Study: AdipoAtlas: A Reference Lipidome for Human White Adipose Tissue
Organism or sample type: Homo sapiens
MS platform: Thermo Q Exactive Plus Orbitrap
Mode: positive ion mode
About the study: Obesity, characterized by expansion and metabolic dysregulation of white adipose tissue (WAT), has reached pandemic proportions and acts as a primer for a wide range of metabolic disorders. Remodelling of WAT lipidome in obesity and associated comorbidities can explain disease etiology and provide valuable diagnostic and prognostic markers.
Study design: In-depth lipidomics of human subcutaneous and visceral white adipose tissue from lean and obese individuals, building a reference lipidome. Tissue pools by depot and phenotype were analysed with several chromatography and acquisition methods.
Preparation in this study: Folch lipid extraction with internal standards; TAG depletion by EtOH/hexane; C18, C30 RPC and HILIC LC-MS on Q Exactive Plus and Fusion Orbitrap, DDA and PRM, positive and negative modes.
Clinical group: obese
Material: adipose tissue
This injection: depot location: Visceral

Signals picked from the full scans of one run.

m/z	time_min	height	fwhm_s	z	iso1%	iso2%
214.084	5.05	8.5e5	6	-	-	-
121.966	5.05	7.5e5	250	-	-	-
214.085	5.05	6.4e5	2	-	-	-
452.322	5.06	9.8e5	10	1	28	-
544.340	5.07	1.9e6	14	1	33	6
658.473	5.07	1.4e6	9	1	38	-
408.295	5.08	7.3e5	10	1	24	-
614.447	5.10	1.4e6	10	-	-	-
100.076	5.12	5.4e6	5	-	-	-
424.342	5.13	6.0e5	12	-	-	-
316.285	5.13	5.1e5	12	1	27	-
372.274	5.15	1.0e6	9	1	23	-
570.421	5.16	1.6e6	11	-	-	-
448.290	5.17	5.7e5	8	1	26	-
403.232	5.17	2.8e6	9	1	22	-
526.395	5.17	2.2e6	10	1	31	5
512.416	5.17	5.8e5	21	-	-	-
482.369	5.20	3.1e6	10	1	26	4
118.065	5.20	2.1e6	18	-	-	-
425.214	5.20	1.7e6	9	-	-	-
424.363	5.20	6.6e5	22	-	-	-
468.389	5.22	6.5e5	22	-	-	-
542.322	5.22	5.0e5	13	1	31	-
100.076	5.23	5.9e6	11	-	-	-
520.340	5.23	5.5e6	13	1	26	4
438.342	5.23	4.2e6	10	1	24	3
104.107	5.23	2.1e6	18	-	-	-
125.986	5.23	1.4e6	80	-	-	-
482.324	5.23	7.5e5	15	1	28	-
380.337	5.23	5.1e5	27	1	27	-
395.320	5.23	1.0e6	10	1	12	-
219.174	5.23	5.0e5	11	1	17	-
216.085	5.25	5.7e6	17	-	-	-
118.065	5.26	2.1e6	41	-	-	-
394.316	5.27	4.7e6	10	-	-	-
227.200	5.27	3.0e6	11	1	15	-
333.263	5.27	1.9e6	10	1	20	-
377.290	5.27	9.9e5	10	1	29	-
350.290	5.28	4.3e6	10	1	20	2
358.259	5.29	6.0e5	11	1	26	-
355.245	5.29	5.0e5	9	1	21	-
306.264	5.31	1.2e6	10	1	16	-
289.237	5.32	2.6e6	9	1	20	-
311.219	5.32	2.5e6	10	1	18	-
214.084	5.32	8.7e5	21	-	-	-
251.164	5.33	5.2e5	8	1	17	-
228.232	5.36	6.0e5	12	-	-	-
324.253	5.36	2.1e6	9	1	22	-
107.050	5.36	6.0e5	10	1	12	-
100.076	5.38	5.6e6	4	-	-	-
272.258	5.38	1.1e6	10	-	-	-
458.347	5.43	6.5e5	12	1	26	-
261.242	5.44	2.0e6	9	1	14	-
271.206	5.44	1.3e6	9	1	20	-
414.321	5.44	8.7e5	11	1	23	-
278.269	5.46	8.3e5	9	1	19	-
326.269	5.46	7.2e5	12	-	-	-
370.295	5.48	1.0e6	12	-	-	-
172.097	5.48	9.9e5	9	1	9	-
394.256	5.48	6.5e5	9	1	18	-
553.701	5.48	5.4e5	20	-	-	-
372.274	5.49	1.8e6	9	1	21	-
199.189	5.49	1.6e6	91	-	-	-
214.084	5.55	8.8e5	19	-	-	-
214.095	5.55	8.5e5	5	1	10	-
539.025	5.56	5.0e5	18	-	-	-
214.095	5.59	8.8e5	18	-	-	-
141.000	5.60	3.3e6	16	-	-	-
711.468	5.61	7.2e5	20	2	97	-
755.494	5.61	5.7e5	20	2	81	-
310.274	5.61	2.8e6	10	1	20	-
733.481	5.61	7.1e5	19	1	36	-
366.240	5.61	5.2e5	9	1	18	-
350.266	5.62	2.7e6	9	1	20	-
328.284	5.64	5.3e5	10	1	22	-
733.983	5.64	5.2e5	21	1	17	-
667.944	5.66	6.2e5	20	-	-	-
100.076	5.67	5.4e6	7	-	-	-
146.980	5.68	4.2e6	46	-	-	-
125.986	5.68	1.3e6	20	-	-	-
689.957	5.68	5.0e5	23	1	22	-
623.416	5.70	5.4e5	20	-	-	-
689.455	5.71	7.9e5	21	1	32	-
667.442	5.71	7.5e5	18	1	30	-
645.429	5.74	6.5e5	21	-	-	-
326.378	5.75	5.4e6	11	1	26	3
228.232	5.76	9.0e5	11	1	18	-
311.294	5.78	7.7e5	10	1	21	-
214.084	5.81	9.9e5	9	-	-	-
100.076	5.84	5.4e6	9	-	-	-
299.350	5.84	6.3e5	13	1	15	-
496.340	5.87	3.7e6	13	1	27	-
298.347	5.87	2.9e6	12	-	-	-
466.337	5.87	6.0e5	9	-	-	-
118.065	5.93	2.1e6	4	-	-	-
438.379	5.93	8.5e5	27	-	-	-
482.405	5.93	6.6e5	27	-	-	-
214.084	5.95	8.5e5	13	-	-	-
125.986	5.96	1.4e6	18	-	-	-
214.095	5.98	9.1e5	20	-	-	-
141.000	5.99	3.4e6	23	-	-	-
118.065	5.99	2.1e6	11	-	-	-
103.956	5.99	1.3e6	122	-	-	-
105.954	5.99	6.2e5	314	-	-	-
214.084	6.00	9.8e5	11	-	-	-
100.076	6.01	5.6e6	12	-	-	-
526.431	6.01	5.2e5	25	1	34	-
223.096	6.01	5.0e5	12	-	-	-
329.245	6.02	7.4e5	9	1	25	-
422.311	6.02	6.8e5	10	1	26	-
350.326	6.03	1.0e6	47	1	23	-
394.353	6.03	9.9e5	29	1	20	-
289.252	6.04	1.4e6	9	1	19	-
114.092	6.06	1.1e6	10	-	-	-
216.085	6.08	5.8e6	15	-	-	-
102.092	6.09	2.9e6	117	-	-	-
228.232	6.10	1.2e6	10	1	16	-
400.342	6.11	2.6e6	12	1	24	-
404.364	6.11	1.4e6	11	1	13	-
378.285	6.11	7.5e5	9	1	18	-
402.358	6.11	5.2e5	11	-	-	-
333.300	6.12	5.4e5	33	-	-	-
104.107	6.17	1.9e6	5	-	-	-
556.442	6.17	5.4e5	10	1	35	-
273.221	6.19	7.7e5	15	1	22	-
551.381	6.19	7.3e5	12	-	-	-
275.258	6.19	6.9e5	17	1	19	-
184.073	6.19	5.5e5	17	-	-	-
512.416	6.20	8.7e5	8	1	31	-
125.986	6.25	1.4e6	27	-	-	-
100.076	6.25	5.5e6	5	-	-	-
102.092	6.26	2.4e6	6	-	-	-
468.389	6.26	1.6e6	9	1	26	4
334.259	6.26	5.4e5	8	1	19	-
118.065	6.27	2.1e6	14	-	-	-
306.300	6.27	1.2e6	54	1	21	-
214.084	6.29	9.3e5	11	-	-	-
289.274	6.30	1.5e6	55	-	-	-
353.285	6.31	5.3e5	11	-	-	-
518.322	6.32	2.1e6	13	1	25	-
424.363	6.32	2.0e6	9	1	27	4
114.092	6.33	1.1e6	16	-	-	-
504.345	6.33	9.2e5	10	-	-	-
526.358	6.33	7.2e5	10	2	56	-
101.079	6.33	6.2e5	242	-	-	-
330.300	6.35	4.1e6	10	1	19	2
426.357	6.35	3.0e6	13	1	28	4
352.282	6.35	2.9e6	10	-	-	-
423.246	6.35	9.3e5	10	1	32	-
504.847	6.36	5.1e5	10	2	37	-
303.232	6.38	5.3e5	10	-	-	-
482.332	6.39	1.1e6	10	2	50	-
380.337	6.40	2.5e6	9	1	22	3
363.310	6.40	7.0e5	10	1	26	-
102.092	6.41	2.9e6	59	-	-	-
376.318	6.41	5.4e5	10	1	18	-
460.319	6.43	1.1e6	9	2	50	-
336.326	6.43	1.1e6	11	1	24	-
337.314	6.43	6.7e5	9	-	-	-
319.284	6.44	1.9e6	8	-	-	-
336.311	6.45	3.3e6	9	-	-	-
118.065	6.47	2.0e6	3	-	-	-
379.238	6.47	7.6e5	9	1	28	-
484.348	6.47	5.5e5	10	2	54	-
325.235	6.48	1.5e6	10	-	-	-
214.084	6.48	8.7e5	10	-	-	-
438.306	6.48	7.0e5	9	2	47	-
292.284	6.49	2.6e6	9	1	19	-
275.258	6.50	5.2e6	9	1	17	2
462.335	6.52	7.9e5	9	2	48	-
271.205	6.52	5.2e5	18	-	-	-
214.084	6.53	8.5e5	8	-	-	-
439.303	6.53	7.7e5	9	1	29	-
440.322	6.56	7.2e5	9	2	46	-
567.355	6.56	6.3e5	10	1	30	-
358.295	6.57	8.7e5	9	1	21	-
118.065	6.57	2.2e6	3	-	-	-
619.368	6.57	9.1e5	12	-	-	-
551.381	6.58	5.3e6	11	1	26	5
528.393	6.58	2.6e6	13	-	-	-
105.111	6.58	6.4e5	2	-	-	-
367.245	6.59	7.3e5	11	-	-	-
159.011	6.59	6.9e5	157	-	-	-
531.274	6.61	1.6e6	10	1	35	-
548.301	6.61	1.1e6	11	-	-	-
544.337	6.62	1.0e6	11	1	29	5
223.096	6.63	5.6e5	29	-	-	-
214.084	6.63	1.1e6	10	-	-	-
523.359	6.64	2.0e6	16	-	-	-
487.352	6.66	6.8e5	11	1	28	-
352.321	6.67	1.9e6	11	1	23	4
349.237	6.68	2.2e6	10	-	-	-
374.303	6.69	6.6e5	12	-	-	-
118.065	6.70	2.1e6	4	-	-	-
366.264	6.70	1.2e6	10	-	-	-
214.094	6.70	6.9e5	9	-	-	-
287.237	6.70	2.0e6	10	-	-	-
371.219	6.70	6.6e5	11	-	-	-
350.241	6.71	5.3e5	10	-	-	-
324.290	6.72	1.6e6	9	-	-	-
